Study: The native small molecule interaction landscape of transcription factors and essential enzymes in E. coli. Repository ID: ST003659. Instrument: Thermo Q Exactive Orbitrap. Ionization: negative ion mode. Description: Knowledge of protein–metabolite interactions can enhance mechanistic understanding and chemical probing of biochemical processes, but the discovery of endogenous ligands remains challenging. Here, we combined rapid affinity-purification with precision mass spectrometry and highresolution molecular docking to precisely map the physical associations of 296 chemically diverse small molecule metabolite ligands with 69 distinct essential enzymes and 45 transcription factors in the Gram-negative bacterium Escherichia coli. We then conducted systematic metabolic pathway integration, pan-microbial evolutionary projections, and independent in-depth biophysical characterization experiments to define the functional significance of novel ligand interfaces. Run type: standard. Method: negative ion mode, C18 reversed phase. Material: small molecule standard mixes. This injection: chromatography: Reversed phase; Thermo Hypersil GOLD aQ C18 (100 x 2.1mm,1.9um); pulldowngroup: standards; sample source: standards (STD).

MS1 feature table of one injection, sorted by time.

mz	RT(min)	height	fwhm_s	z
162.841	0.37	3.7e5	5	-
166.834	0.37	2.1e5	4	-
219.845	0.37	1.7e5	5	-
257.819	0.37	1.7e5	4	-
255.822	0.37	1.6e5	4	-
193.034	0.39	1.2e6	7	1
163.839	0.39	5.8e5	7	-
164.926	0.39	5.8e5	8	-
165.836	0.39	5.7e5	7	-
308.098	0.39	4.9e5	9	1
201.958	0.39	4.4e5	4	-
162.838	0.39	4.1e5	7	-
160.841	0.39	4.0e5	7	-
164.838	0.39	3.8e5	5	-
247.964	0.39	2.9e5	5	-
237.935	0.39	2.9e5	4	-
166.923	0.39	2.2e5	8	-
239.932	0.39	2.0e5	4	-
167.833	0.39	1.8e5	7	-
331.001	0.39	1.8e5	5	-
284.856	0.39	1.6e5	5	-
203.955	0.39	1.5e5	4	-
154.897	0.39	1.4e5	5	-
161.841	0.39	1.3e5	4	-
377.922	0.41	1.8e5	5	-
294.885	0.43	4.6e5	8	1
341.030	0.43	4.0e5	4	-
183.992	0.43	4.0e5	6	-
470.987	0.43	1.9e5	5	-
257.993	0.44	2.2e6	6	1
387.951	0.44	1.9e6	5	1
211.987	0.44	1.4e6	6	1
341.945	0.44	8.9e5	6	1
325.968	0.44	5.9e5	5	1
471.902	0.44	5.7e5	5	1
371.973	0.44	3.6e5	5	1
517.908	0.44	3.4e5	5	1
278.907	0.44	3.3e5	5	-
390.899	0.44	3.2e5	13	1
242.015	0.44	2.3e5	5	-
